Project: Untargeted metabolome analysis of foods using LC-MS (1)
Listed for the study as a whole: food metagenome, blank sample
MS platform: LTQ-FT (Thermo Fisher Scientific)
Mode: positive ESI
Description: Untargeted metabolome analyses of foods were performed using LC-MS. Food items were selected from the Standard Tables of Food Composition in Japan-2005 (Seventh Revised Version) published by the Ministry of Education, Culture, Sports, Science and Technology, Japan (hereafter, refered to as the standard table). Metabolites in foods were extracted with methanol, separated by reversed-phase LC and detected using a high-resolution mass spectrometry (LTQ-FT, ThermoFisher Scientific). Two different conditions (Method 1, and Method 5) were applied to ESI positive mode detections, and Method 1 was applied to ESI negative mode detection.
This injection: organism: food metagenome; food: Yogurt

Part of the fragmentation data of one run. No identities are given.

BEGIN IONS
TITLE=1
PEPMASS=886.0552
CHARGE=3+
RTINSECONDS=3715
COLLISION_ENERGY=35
622.866 21
703.829 42
1218.291 32
1227.299 100
1977.680 52
1979.899 39
1980.647 83
1985.111 32
1991.969 20
1997.216 22
END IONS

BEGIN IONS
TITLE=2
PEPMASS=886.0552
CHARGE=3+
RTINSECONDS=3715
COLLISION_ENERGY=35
1227.052 47
1883.591 38
1897.521 19
1915.533 27
1965.838 53
1968.297 35
1981.916 65
1983.186 24
1987.884 19
1992.679 100
END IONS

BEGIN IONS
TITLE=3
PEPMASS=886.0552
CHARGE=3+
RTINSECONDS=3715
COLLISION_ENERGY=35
492.856 14
623.150 35
704.103 46
762.391 15
1218.252 34
1227.329 100
1228.102 26
1250.513 15
1406.559 17
1900.993 13
END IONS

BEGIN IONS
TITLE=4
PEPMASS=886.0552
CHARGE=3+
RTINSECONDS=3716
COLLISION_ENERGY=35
493.003 16
622.974 35
704.091 39
948.117 15
1218.634 50
1227.409 100
1228.176 47
1251.524 12
1973.465 12
1998.816 20
END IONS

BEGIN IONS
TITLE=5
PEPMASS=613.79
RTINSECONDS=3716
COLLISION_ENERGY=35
204.094 21
312.252 25
323.208 18
455.255 20
505.186 16
549.090 34
569.377 24
578.439 49
585.703 34
596.204 100
END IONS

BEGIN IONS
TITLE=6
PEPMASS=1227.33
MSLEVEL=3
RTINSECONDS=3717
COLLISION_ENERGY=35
447.115 76
767.537 30
837.981 64
900.493 84
905.717 48
927.067 35
984.729 100
985.742 33
1082.261 29
1187.554 31
END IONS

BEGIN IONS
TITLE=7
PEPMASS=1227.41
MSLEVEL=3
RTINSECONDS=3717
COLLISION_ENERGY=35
384.854 42
623.121 29
918.071 90
926.904 85
984.693 100
1085.827 52
1154.351 34
1187.674 31
1197.225 66
1209.600 64
END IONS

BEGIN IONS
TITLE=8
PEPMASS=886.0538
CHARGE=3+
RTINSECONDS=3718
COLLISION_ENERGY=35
622.961 22
704.001 34
762.060 12
1218.244 29
1227.292 100
1244.607 12
1406.538 11
1963.456 13
1985.246 14
1999.287 31
END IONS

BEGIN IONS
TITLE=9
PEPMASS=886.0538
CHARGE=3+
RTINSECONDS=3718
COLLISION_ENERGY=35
703.938 33
1218.092 29
1227.310 100
1921.534 29
1950.986 32
1965.524 34
1968.846 43
1977.988 33
1980.150 37
1998.157 51
END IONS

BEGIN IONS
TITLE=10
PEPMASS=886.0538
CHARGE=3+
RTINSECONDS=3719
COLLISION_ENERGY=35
493.044 21
622.883 23
704.031 38
762.257 12
948.083 17
1218.319 39
1227.346 100
1228.114 17
1250.427 17
1406.549 13
END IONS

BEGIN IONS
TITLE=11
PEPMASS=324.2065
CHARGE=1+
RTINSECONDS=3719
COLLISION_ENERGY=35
268.137 100
END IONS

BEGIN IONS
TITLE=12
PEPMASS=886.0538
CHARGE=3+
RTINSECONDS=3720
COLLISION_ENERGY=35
704.029 10
1218.636 7
1227.768 30
1228.619 6
1250.392 7
1251.358 6
1982.332 7
1985.058 13
1988.056 10
1999.259 100
END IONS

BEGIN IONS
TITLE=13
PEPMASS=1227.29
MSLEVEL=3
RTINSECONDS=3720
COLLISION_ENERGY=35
386.134 33
905.367 37
927.019 100
984.661 45
1008.003 72
1017.411 35
1057.170 37
1163.056 36
1197.043 81
1208.906 32
END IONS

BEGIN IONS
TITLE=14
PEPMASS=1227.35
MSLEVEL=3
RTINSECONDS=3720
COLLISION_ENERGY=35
733.771 37
762.311 26
927.590 46
1008.096 49
1017.567 70
1021.626 32
1029.249 27
1082.568 26
1196.387 100
1209.465 36
END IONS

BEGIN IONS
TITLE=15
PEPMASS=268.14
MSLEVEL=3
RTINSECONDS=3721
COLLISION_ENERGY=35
212.097 100
252.217 8
END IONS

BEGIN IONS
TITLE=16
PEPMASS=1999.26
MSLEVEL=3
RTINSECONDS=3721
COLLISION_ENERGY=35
1841.630 70
1882.996 48
1906.705 18
1945.547 36
1954.559 24
1976.353 100
1977.404 57
1980.608 33
1989.332 73
1990.626 50
END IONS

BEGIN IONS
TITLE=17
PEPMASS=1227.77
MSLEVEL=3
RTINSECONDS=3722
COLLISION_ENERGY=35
622.840 20
703.716 28
896.924 26
927.285 100
927.986 38
984.835 28
985.687 49
1002.570 30
1047.540 21
1197.185 27
END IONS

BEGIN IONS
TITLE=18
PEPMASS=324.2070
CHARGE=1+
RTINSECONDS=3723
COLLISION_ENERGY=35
212.030 4
268.165 100
END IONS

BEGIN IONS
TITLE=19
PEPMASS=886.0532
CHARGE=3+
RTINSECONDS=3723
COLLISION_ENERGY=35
492.913 17
622.961 22
703.862 22
1218.184 19
1218.919 17
1227.446 100
1228.339 39
1250.282 16
1983.892 23
1987.294 17
END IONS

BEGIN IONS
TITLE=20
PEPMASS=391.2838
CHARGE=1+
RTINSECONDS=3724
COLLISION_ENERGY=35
149.000 100
150.030 41
231.153 27
260.809 34
280.030 67
311.345 32
332.146 29
343.290 47
356.141 26
374.232 56
END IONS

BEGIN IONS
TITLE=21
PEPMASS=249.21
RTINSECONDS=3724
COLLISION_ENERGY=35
116.998 5
172.901 100
174.867 9
231.030 14
END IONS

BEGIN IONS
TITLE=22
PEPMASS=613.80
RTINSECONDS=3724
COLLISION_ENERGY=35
413.373 41
415.140 51
421.117 61
506.386 39
567.982 33
576.758 47
577.604 61
595.525 100
596.446 92
598.557 37
END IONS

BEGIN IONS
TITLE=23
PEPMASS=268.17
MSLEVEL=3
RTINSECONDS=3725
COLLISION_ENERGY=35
212.047 100
252.135 6
END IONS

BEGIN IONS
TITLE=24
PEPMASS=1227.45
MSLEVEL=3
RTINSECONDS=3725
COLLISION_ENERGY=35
762.612 17
856.346 39
915.367 15
926.655 52
986.866 39
1017.508 100
1059.251 14
END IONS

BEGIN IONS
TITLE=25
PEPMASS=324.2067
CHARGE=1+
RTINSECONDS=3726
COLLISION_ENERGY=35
268.148 100
END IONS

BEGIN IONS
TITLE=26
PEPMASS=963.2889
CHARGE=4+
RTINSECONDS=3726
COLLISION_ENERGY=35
900.364 32
905.981 42
1037.273 39
1207.202 47
1207.962 65
1378.539 39
1934.160 34
1935.255 37
1961.246 100
1984.978 66
END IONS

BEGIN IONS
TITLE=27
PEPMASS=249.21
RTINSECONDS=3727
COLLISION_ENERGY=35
114.850 34
117.000 11
126.846 4
172.871 100
174.884 8
203.030 6
230.985 14
240.054 3
END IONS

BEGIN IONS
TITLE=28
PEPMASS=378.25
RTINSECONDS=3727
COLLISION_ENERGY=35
144.973 31
150.870 26
152.971 20
289.065 19
291.061 17
329.014 21
343.126 89
360.211 100
361.170 90
368.803 18
END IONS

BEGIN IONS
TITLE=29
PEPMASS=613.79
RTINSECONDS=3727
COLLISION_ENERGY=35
265.300 31
397.056 40
552.087 31
554.361 31
560.568 47
568.931 99
570.174 91
577.060 68
595.252 100
596.050 87
END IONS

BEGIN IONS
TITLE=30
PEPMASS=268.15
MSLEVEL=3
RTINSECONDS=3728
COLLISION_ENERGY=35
212.077 100
252.208 6
END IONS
